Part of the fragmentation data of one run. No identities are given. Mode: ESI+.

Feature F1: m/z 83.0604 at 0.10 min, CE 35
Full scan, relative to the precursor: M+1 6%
42.034:1.00

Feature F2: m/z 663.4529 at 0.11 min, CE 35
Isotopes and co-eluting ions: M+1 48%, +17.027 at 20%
327.078:0.49,
383.140:0.61,
439.203:0.71,
440.206:0.05,
495.265:1.00,
496.269:0.07,
551.328:0.32,
607.391:0.32,
663.453:0.20

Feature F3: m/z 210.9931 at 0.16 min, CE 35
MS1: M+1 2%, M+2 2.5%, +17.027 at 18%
43.018:1.00,
55.054:0.66,
67.054:0.53,
67.898:0.27,
81.070:0.41,
85.945:0.38,
95.085:0.65,
103.054:0.33,
164.966:0.28

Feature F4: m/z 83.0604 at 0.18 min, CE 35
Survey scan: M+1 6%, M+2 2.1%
42.034:1.00

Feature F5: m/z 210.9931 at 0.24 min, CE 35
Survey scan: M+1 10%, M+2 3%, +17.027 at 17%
43.018:1.00,
57.070:0.47,
67.996:0.25,
80.890:0.26,
81.070:0.44,
95.086:0.59,
145.967:0.30,
166.835:0.27,
190.842:0.28

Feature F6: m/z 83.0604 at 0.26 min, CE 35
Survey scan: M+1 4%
42.034:1.00

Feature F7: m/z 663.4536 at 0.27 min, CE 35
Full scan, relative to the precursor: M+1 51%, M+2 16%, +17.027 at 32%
251.046:0.05,
327.078:0.48,
383.140:0.70,
439.203:0.67,
495.265:1.00,
496.269:0.08,
551.328:0.33,
607.391:0.34,
663.453:0.22

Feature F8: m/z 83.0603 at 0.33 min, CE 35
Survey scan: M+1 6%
42.034:1.00

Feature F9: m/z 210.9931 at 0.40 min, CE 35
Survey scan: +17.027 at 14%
43.018:1.00,
55.054:0.54,
79.054:0.25,
81.045:0.34,
81.070:0.62,
81.114:0.27,
95.085:0.65,
180.082:0.27,
186.210:0.28,
203.177:0.27

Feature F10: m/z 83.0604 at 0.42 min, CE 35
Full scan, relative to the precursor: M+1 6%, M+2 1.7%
42.034:1.00

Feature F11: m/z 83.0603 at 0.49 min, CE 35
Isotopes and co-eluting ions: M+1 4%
42.034:1.00

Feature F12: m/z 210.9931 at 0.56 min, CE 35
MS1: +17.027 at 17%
43.018:1.00,
47.935:0.27,
55.054:0.56,
81.070:0.49,
81.980:0.27,
86.945:0.29,
93.070:0.38,
95.085:0.49,
130.999:0.30,
137.041:0.29,
147.812:0.30,
178.923:0.30,
193.169:0.42,
204.859:0.29

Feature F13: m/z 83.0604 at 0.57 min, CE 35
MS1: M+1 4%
42.034:1.00

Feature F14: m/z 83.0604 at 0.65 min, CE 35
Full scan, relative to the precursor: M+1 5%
42.034:1.00

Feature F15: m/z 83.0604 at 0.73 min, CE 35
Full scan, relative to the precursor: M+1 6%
42.034:1.00

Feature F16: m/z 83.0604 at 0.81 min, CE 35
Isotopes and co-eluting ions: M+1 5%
42.034:1.00

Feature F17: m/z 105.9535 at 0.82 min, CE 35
42.034:0.32,
44.049:0.39,
45.033:0.46,
65.038:0.30,
70.065:0.89,
88.075:1.00

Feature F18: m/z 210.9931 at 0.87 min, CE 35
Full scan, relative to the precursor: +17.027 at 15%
43.018:1.00,
55.054:0.56,
60.080:0.26,
67.054:0.29,
69.070:0.34,
79.054:0.29,
81.070:0.57,
83.049:0.35,
86.946:0.36,
95.085:0.47,
104.926:0.30,
107.086:0.37,
109.101:0.49,
141.862:0.27,
181.839:0.27

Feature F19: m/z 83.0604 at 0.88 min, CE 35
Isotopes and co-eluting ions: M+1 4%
42.034:1.00

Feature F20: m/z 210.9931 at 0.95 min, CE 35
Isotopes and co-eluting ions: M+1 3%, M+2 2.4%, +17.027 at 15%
43.018:1.00,
43.950:0.27,
55.054:0.35,
67.054:0.55,
90.986:0.35,
126.935:0.35,
165.824:0.32,
194.217:0.31

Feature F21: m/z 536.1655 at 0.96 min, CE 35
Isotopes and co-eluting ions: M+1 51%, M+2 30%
73.047:0.24,
91.057:0.14,
149.045:0.46,
167.055:0.25,
221.084:0.08,
223.064:0.06,
225.043:0.08,
239.095:0.07,
281.051:0.46,
282.052:0.04,
283.030:0.08,
299.062:1.00,
300.062:0.10,
344.976:0.16,
359.028:0.07,
415.036:0.09,
503.107:0.08

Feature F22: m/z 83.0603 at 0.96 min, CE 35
42.034:1.00

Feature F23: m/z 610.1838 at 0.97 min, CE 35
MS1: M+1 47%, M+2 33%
73.047:0.42,
91.057:0.29,
149.045:0.18,
167.055:0.11,
221.084:0.21,
239.095:0.23,
268.978:0.07,
281.051:0.11,
285.009:0.44,
299.061:0.30,
344.976:0.07,
355.069:1.00,
356.070:0.09,
400.984:0.05,
415.036:0.05,
418.995:0.07,
610.183:0.05

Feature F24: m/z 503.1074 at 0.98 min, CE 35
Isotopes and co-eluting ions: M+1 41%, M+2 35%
73.047:0.40,
91.057:0.30,
149.045:0.74,
167.055:0.47,
221.084:0.12,
239.095:0.12,
281.051:0.36,
283.030:0.12,
299.062:1.00,
300.062:0.10,
344.976:0.25,
359.028:0.10,
415.036:0.13,
503.107:0.04

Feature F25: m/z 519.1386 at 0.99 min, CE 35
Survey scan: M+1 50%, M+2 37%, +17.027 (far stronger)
73.047:0.28,
91.057:0.21,
149.045:0.46,
167.055:0.29,
221.084:0.07,
223.064:0.04,
225.043:0.08,
239.095:0.08,
281.051:0.39,
282.051:0.04,
283.030:0.12,
299.062:1.00,
300.062:0.11,
344.976:0.18,
359.028:0.07,
415.036:0.10

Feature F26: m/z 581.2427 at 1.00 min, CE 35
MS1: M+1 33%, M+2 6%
83.049:0.46,
91.054:0.07,
141.070:0.10,
147.117:0.44,
151.015:0.06,
159.080:0.09,
163.015:0.08,
169.076:0.04,
175.015:0.09,
227.047:0.09,
239.047:0.21,
295.109:0.04,
337.023:1.00,
393.086:0.36,
413.055:0.05,
469.117:0.16,
525.179:0.39,
581.241:0.85

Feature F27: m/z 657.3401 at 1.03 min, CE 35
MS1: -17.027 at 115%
118.086:0.26,
211.866:0.26,
212.910:0.27,
264.269:0.32,
338.028:0.32,
339.028:0.50,
341.304:0.41,
355.284:0.35,
583.253:0.32,
584.251:0.63,
607.942:0.25,
621.336:0.35,
640.313:1.00

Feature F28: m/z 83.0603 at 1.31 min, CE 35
42.034:1.00

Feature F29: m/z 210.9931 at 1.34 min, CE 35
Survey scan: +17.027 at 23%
55.054:0.68,
59.049:1.00,
67.054:0.93,
81.044:0.59,
81.070:0.84,
95.060:0.91,
95.085:0.78,
149.963:0.66,
184.102:0.63,
193.171:0.70

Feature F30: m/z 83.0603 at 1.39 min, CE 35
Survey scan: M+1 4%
42.034:1.00

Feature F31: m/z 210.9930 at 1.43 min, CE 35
41.962:0.29,
43.018:1.00,
55.018:0.34,
55.054:0.69,
59.049:0.32,
81.045:0.45,
81.070:0.57,
91.054:0.37,
93.041:0.33,
95.085:0.49,
127.939:0.39

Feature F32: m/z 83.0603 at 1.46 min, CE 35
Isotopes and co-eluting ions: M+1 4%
42.034:1.00

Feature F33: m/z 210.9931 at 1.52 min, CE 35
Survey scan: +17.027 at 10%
43.018:1.00,
55.054:0.88,
67.054:0.58,
70.961:0.44,
72.906:0.43,
81.070:0.65,
95.085:0.58,
109.101:0.70,
119.085:0.43,
158.111:0.42

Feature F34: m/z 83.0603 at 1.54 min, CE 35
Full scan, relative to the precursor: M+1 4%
42.034:1.00

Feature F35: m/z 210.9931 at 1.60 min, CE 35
41.039:0.33,
43.018:0.91,
55.054:0.71,
67.054:0.78,
79.054:0.31,
81.070:1.00,
83.085:0.35,
93.070:0.50,
95.085:0.79,
97.064:0.32,
105.069:0.31

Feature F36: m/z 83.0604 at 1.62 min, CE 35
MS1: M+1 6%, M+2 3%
42.034:1.00

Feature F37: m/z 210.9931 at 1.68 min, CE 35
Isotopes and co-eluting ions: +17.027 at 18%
41.038:0.38,
43.018:1.00,
44.058:0.26,
47.050:0.27,
52.008:0.31,
55.054:0.57,
67.054:0.67,
69.070:0.31,
74.004:0.29,
81.070:0.56,
95.085:0.75,
109.101:0.56,
131.137:0.30,
151.011:0.32

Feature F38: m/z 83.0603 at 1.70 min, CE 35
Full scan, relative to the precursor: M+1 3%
42.034:1.00

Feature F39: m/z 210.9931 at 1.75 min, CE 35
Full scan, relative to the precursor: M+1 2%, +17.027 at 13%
41.039:0.33,
43.018:1.00,
52.992:0.30,
55.054:0.74,
67.054:0.43,
81.070:0.38,
83.085:0.30,
91.054:0.40,
107.085:0.38,
109.101:0.37,
179.802:0.33

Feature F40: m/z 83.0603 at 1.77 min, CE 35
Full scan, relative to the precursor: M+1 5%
42.034:1.00

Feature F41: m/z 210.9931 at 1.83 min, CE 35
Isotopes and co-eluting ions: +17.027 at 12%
43.018:0.88,
49.053:0.36,
55.054:0.73,
57.070:0.50,
67.054:0.92,
79.054:0.52,
81.070:1.00,
83.029:0.41,
93.070:0.56,
95.085:0.70,
105.070:0.51,
161.098:0.48,
191.046:0.52,
197.127:0.53

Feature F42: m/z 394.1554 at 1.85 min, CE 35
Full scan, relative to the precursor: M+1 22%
89.059:0.09,
195.122:0.17,
196.005:0.07,
201.009:0.07,
209.013:0.09,
210.021:0.11,
222.021:0.06,
236.037:0.06,
264.068:0.06,
275.097:0.12,
278.084:0.19,
291.092:0.24,
293.107:0.07,
311.118:0.11,
329.129:0.19,
353.129:0.30,
371.139:1.00,
372.141:0.10

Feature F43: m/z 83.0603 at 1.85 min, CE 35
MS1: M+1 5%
42.034:1.00

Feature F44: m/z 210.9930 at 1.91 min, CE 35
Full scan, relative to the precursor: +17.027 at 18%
42.047:0.26,
42.059:0.27,
42.931:0.26,
43.018:1.00,
59.049:0.28,
67.054:0.63,
69.070:0.34,
69.879:0.28,
81.044:0.40,
81.070:0.64,
86.945:0.29,
91.054:0.28,
95.085:0.58,
109.101:0.34,
151.123:0.31,
153.182:0.29,
193.133:0.37

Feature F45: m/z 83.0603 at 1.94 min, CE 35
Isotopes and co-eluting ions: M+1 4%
42.034:1.00

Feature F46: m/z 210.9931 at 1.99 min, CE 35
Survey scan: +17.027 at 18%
42.034:0.30,
43.018:1.00,
55.054:0.54,
57.070:0.40,
58.904:0.30,
62.033:0.26,
64.904:0.32,
67.054:0.73,
77.988:0.29,
81.070:0.64,
95.085:0.51,
109.101:0.51,
176.866:0.38,
182.088:0.32,
193.170:0.40

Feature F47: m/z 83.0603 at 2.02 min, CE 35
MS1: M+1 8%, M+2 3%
42.034:1.00

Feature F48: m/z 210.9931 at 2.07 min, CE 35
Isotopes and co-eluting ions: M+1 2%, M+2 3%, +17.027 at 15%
43.018:1.00,
55.054:0.76,
67.054:0.72,
81.070:0.63,
84.982:0.27,
91.054:0.40,
92.085:0.35,
95.085:0.97,
100.084:0.33,
109.101:0.41,
125.159:0.30,
138.939:0.33

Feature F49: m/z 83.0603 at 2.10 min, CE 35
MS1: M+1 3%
42.034:1.00

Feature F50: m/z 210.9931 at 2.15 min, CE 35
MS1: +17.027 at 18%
41.038:0.42,
43.018:0.91,
44.013:0.41,
54.974:0.46,
55.054:0.88,
65.094:0.43,
67.054:1.00,
79.054:0.66,
81.070:0.90,
95.085:0.79,
109.101:0.44,
122.925:0.45,
135.011:0.41

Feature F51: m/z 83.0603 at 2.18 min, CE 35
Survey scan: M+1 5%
42.034:1.00

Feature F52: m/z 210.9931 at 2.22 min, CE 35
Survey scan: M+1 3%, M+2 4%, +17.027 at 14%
43.018:1.00,
55.054:0.59,
67.054:0.59,
77.933:0.30,
81.045:0.50,
81.070:0.50,
95.085:0.59,
109.101:0.32,
123.080:0.45,
149.081:0.32,
150.980:0.31

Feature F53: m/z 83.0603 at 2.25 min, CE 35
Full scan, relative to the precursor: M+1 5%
42.034:1.00

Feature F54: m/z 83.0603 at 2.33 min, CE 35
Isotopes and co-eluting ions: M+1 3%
42.034:1.00

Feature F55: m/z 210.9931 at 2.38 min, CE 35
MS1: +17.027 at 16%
43.018:1.00,
44.049:0.36,
55.054:0.35,
67.054:0.35,
69.070:0.34,
70.890:0.30,
81.070:0.48,
95.085:0.74,
101.859:0.32,
134.906:0.29,
150.104:0.31

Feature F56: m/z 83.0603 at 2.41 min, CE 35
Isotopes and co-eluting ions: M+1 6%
42.034:1.00

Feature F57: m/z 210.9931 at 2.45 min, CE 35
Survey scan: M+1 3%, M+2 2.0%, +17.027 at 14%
43.018:1.00,
43.920:0.39,
55.054:0.43,
57.009:0.35,
67.054:0.62,
75.071:0.37,
81.070:0.64,
95.085:0.55,
140.107:0.40,
183.880:0.45

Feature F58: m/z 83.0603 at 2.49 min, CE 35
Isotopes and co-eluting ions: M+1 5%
42.034:1.00

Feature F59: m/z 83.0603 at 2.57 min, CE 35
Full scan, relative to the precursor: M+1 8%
42.034:1.00

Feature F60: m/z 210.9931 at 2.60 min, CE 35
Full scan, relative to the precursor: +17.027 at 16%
43.018:1.00,
55.054:0.43,
67.054:0.38,
69.070:0.35,
72.080:0.32,
81.070:0.41,
85.945:0.35,
95.060:0.34,
95.085:0.55,
96.080:0.37,
107.085:0.33,
109.101:0.34,
134.060:0.50,
152.070:0.43,
170.081:0.32

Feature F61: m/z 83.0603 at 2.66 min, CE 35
42.034:1.00

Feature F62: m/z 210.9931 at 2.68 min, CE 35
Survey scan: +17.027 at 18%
41.913:0.34,
43.018:1.00,
48.943:0.31,
52.947:0.37,
53.026:0.38,
79.054:0.61,
81.070:0.72,
91.054:0.36,
95.085:0.86,
113.078:0.35,
130.083:0.41,
134.060:0.97

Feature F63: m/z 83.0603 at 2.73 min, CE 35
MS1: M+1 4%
42.034:1.00

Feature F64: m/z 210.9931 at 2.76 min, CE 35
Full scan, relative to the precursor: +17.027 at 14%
41.038:0.36,
43.018:0.84,
51.080:0.41,
55.054:0.76,
67.054:0.38,
79.054:0.62,
81.070:0.81,
93.070:0.50,
95.060:0.55,
95.085:0.90,
134.060:1.00,
152.071:0.87,
163.976:0.35,
193.134:0.46

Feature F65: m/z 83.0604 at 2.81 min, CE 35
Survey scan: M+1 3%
42.034:1.00

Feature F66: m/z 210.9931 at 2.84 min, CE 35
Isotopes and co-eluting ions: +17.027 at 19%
41.038:0.44,
43.018:1.00,
55.054:0.57,
57.070:0.55,
67.054:0.49,
69.070:0.37,
81.070:0.55,
83.966:0.32,
95.085:0.39,
100.131:0.30,
107.086:0.33,
108.988:0.28,
117.075:0.35,
134.060:0.38,
192.942:0.32,
202.039:0.29

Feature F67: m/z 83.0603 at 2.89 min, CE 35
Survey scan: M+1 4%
42.034:1.00

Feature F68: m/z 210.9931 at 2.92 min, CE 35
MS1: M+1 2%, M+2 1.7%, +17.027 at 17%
41.039:0.51,
43.018:1.00,
55.054:0.45,
67.054:0.82,
79.054:0.50,
81.070:0.90,
95.085:0.56,
100.917:0.41,
107.085:0.60,
109.101:0.60,
131.897:0.42,
167.213:0.47

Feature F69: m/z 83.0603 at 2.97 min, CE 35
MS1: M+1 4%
42.034:1.00

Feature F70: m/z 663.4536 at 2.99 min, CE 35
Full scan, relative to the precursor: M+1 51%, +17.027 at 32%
251.047:0.05,
327.078:0.51,
383.140:0.66,
439.203:0.71,
440.207:0.04,
495.265:1.00,
496.268:0.07,
551.328:0.31,
607.391:0.37,
663.453:0.21

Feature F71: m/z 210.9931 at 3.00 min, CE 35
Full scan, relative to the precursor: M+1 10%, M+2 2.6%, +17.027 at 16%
43.018:1.00,
55.054:0.52,
57.070:0.38,
67.054:0.36,
72.081:0.36,
81.045:0.57,
81.070:0.71,
84.867:0.30,
95.086:0.65,
107.085:0.39,
119.963:0.31,
122.984:0.37,
123.080:0.33,
124.090:0.34,
148.147:0.29,
152.070:0.41

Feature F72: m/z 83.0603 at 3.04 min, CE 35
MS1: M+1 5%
42.034:1.00

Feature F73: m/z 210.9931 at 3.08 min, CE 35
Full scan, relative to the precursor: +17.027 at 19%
43.018:0.88,
43.984:0.32,
46.014:0.29,
47.912:0.28,
55.054:0.77,
69.070:0.44,
81.044:0.43,
81.070:1.00,
82.052:0.32,
91.054:0.42,
109.065:0.37,
165.055:0.33,
170.090:0.31,
173.146:0.30,
186.047:0.33,
193.133:0.49

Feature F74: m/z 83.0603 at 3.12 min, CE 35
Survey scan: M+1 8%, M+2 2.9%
42.034:1.00

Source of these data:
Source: Homo sapiens
Acquired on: Thermo Orbitrap Fusion Lumos Tribrid
Sample: health: leukemia, short-term responder to CD19 CAR T therapy; material: CAR-T cells; method: HILIC positive mode; treatment: untreated control
Dataset: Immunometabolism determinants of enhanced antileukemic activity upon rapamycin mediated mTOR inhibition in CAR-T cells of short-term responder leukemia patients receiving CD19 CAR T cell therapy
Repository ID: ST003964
